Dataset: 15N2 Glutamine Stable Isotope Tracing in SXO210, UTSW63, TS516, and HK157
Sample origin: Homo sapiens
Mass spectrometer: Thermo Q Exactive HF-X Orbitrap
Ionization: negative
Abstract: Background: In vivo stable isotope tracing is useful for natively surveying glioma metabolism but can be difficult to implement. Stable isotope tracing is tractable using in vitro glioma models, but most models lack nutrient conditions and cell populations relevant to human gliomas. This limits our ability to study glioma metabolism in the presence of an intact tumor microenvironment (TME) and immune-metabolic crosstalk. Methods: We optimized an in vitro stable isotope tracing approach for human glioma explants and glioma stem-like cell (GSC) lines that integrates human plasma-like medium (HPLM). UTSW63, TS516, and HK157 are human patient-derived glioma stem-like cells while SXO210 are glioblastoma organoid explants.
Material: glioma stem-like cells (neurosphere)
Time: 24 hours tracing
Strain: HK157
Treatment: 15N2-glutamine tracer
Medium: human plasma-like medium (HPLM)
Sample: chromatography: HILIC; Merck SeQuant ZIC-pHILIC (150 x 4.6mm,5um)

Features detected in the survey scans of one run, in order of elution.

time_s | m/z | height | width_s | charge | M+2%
731 | 114.934 | 6.2e5 | 26 | - | -
731 | 136.891 | 2.0e5 | 22 | - | -
731 | 99.926 | 1.7e5 | 23 | - | -
731 | 176.895 | 1.0e5 | 22 | - | -
731 | 216.853 | 6.3e4 | 19 | - | -
731 | 178.972 | 5.4e4 | 13 | - | -
731 | 400.924 | 4.4e4 | 36 | - | -
731 | 80.012 | 3.5e4 | 16 | - | -
732 | 194.856 | 1.3e5 | 20 | - | -
732 | 194.901 | 9.7e4 | 16 | - | -
732 | 138.910 | 6.3e4 | 20 | - | -
732 | 384.834 | 6.2e4 | 14 | - | -
732 | 294.831 | 4.1e4 | 18 | - | -
734 | 116.952 | 2.1e5 | 12 | - | -
734 | 194.957 | 1.5e5 | 11 | - | -
734 | 274.880 | 1.4e5 | 32 | - | -
734 | 194.901 | 8.1e4 | 20 | - | -
734 | 316.890 | 5.8e4 | 28 | - | -
734 | 119.031 | 4.0e4 | 57 | - | -
735 | 137.003 | 7.4e5 | 29 | - | -
735 | 220.913 | 5.2e4 | 19 | - | -
736 | 136.015 | 7.7e5 | 158 | - | -
736 | 165.019 | 7.5e5 | 11 | - | -
736 | 185.994 | 3.2e5 | 140 | - | -
736 | 196.902 | 2.4e5 | 29 | - | -
736 | 96.977 | 4.2e4 | 6 | - | -
736 | 352.857 | 3.8e4 | 34 | - | -
737 | 350.860 | 2.9e5 | 36 | - | -
737 | 119.010 | 5.1e4 | 29 | - | -
737 | 274.887 | 5.0e4 | 23 | - | -
737 | 116.935 | 4.4e4 | 19 | - | -
737 | 298.931 | 3.5e4 | 15 | - | -
738 | 128.010 | 1.5e5 | 137 | - | -
739 | 146.966 | 4.7e4 | 29 | - | -
741 | 224.849 | 8.0e4 | 18 | - | -
741 | 385.111 | 7.5e4 | 19 | - | -
741 | 367.052 | 4.3e4 | 32 | - | -
742 | 143.021 | 3.6e4 | 47 | - | -
742 | 101.080 | 3.5e4 | 28 | - | -
743 | 168.986 | 8.3e4 | 29 | - | -
743 | 360.932 | 5.5e4 | 19 | - | -
744 | 134.047 | 7.2e4 | 54 | - | -
744 | 396.888 | 6.7e4 | 148 | - | -
745 | 168.948 | 1.1e5 | 8 | - | -
745 | 224.850 | 4.8e4 | 9 | - | -
746 | 96.977 | 4.5e4 | 13 | - | -
749 | 112.937 | 8.0e4 | 8 | - | -
750 | 384.959 | 8.2e4 | 20 | - | -
750 | 140.986 | 5.2e4 | 83 | - | -
752 | 156.990 | 7.5e5 | 47 | - | -
752 | 410.987 | 3.6e4 | 101 | - | -
753 | 385.110 | 6.9e4 | 47 | - | -
753 | 141.047 | 4.9e4 | 92 | - | -
753 | 566.840 | 4.0e4 | 13 | - | -
755 | 119.059 | 5.2e4 | 14 | - | -
756 | 384.986 | 5.3e4 | 27 | - | -
757 | 96.977 | 4.5e4 | 23 | - | -
759 | 178.972 | 5.0e4 | 54 | - | -
759 | 384.957 | 4.4e4 | 20 | - | -
760 | 490.840 | 7.3e4 | 161 | - | -
762 | 168.948 | 1.2e5 | 19 | - | -
762 | 384.830 | 7.2e4 | 113 | - | -
762 | 164.011 | 5.1e4 | 26 | - | -
763 | 169.031 | 5.6e4 | 8 | - | -
763 | 224.851 | 5.3e4 | 9 | - | -
764 | 168.993 | 6.1e4 | 27 | - | -
765 | 170.996 | 4.8e4 | 33 | - | -
767 | 204.005 | 6.0e5 | 14 | 1 | -
767 | 160.015 | 3.9e5 | 15 | - | -
767 | 117.009 | 1.1e5 | 13 | - | -
767 | 283.029 | 6.1e4 | 136 | - | -
767 | 294.993 | 5.7e4 | 15 | - | -
767 | 409.898 | 3.9e4 | 136 | - | -
767 | 408.891 | 3.8e4 | 46 | - | -
769 | 343.994 | 1.8e5 | 18 | - | -
769 | 401.982 | 1.5e5 | 12 | - | -
769 | 440.008 | 1.2e5 | 9 | - | -
769 | 419.987 | 1.0e5 | 7 | - | -
769 | 216.051 | 9.8e4 | 9 | - | -
769 | 484.879 | 8.4e4 | 19 | 1 | -
769 | 172.061 | 7.0e4 | 10 | - | -
769 | 483.972 | 4.8e4 | 12 | - | -
769 | 535.996 | 4.7e4 | 9 | - | -
770 | 364.026 | 2.6e5 | 12 | 1 | -
770 | 111.008 | 2.3e5 | 13 | - | -
770 | 159.527 | 1.7e5 | 9 | 2 | -
770 | 284.041 | 1.6e5 | 9 | - | -
770 | 196.061 | 1.5e5 | 7 | - | -
770 | 132.030 | 8.6e4 | 18 | - | -
770 | 461.990 | 6.9e4 | 10 | - | -
770 | 424.036 | 6.7e4 | 8 | - | -
770 | 510.875 | 6.2e4 | 30 | - | -
770 | 499.958 | 5.7e4 | 8 | - | -
770 | 366.002 | 5.3e4 | 8 | - | -
770 | 499.946 | 4.7e4 | 10 | - | -
770 | 414.888 | 3.7e4 | 18 | - | -
771 | 110.024 | 7.2e5 | 9 | 1 | -
771 | 358.018 | 3.8e5 | 12 | 1 | -
771 | 388.891 | 2.9e5 | 171 | - | -
771 | 380.000 | 2.5e5 | 12 | 1 | -
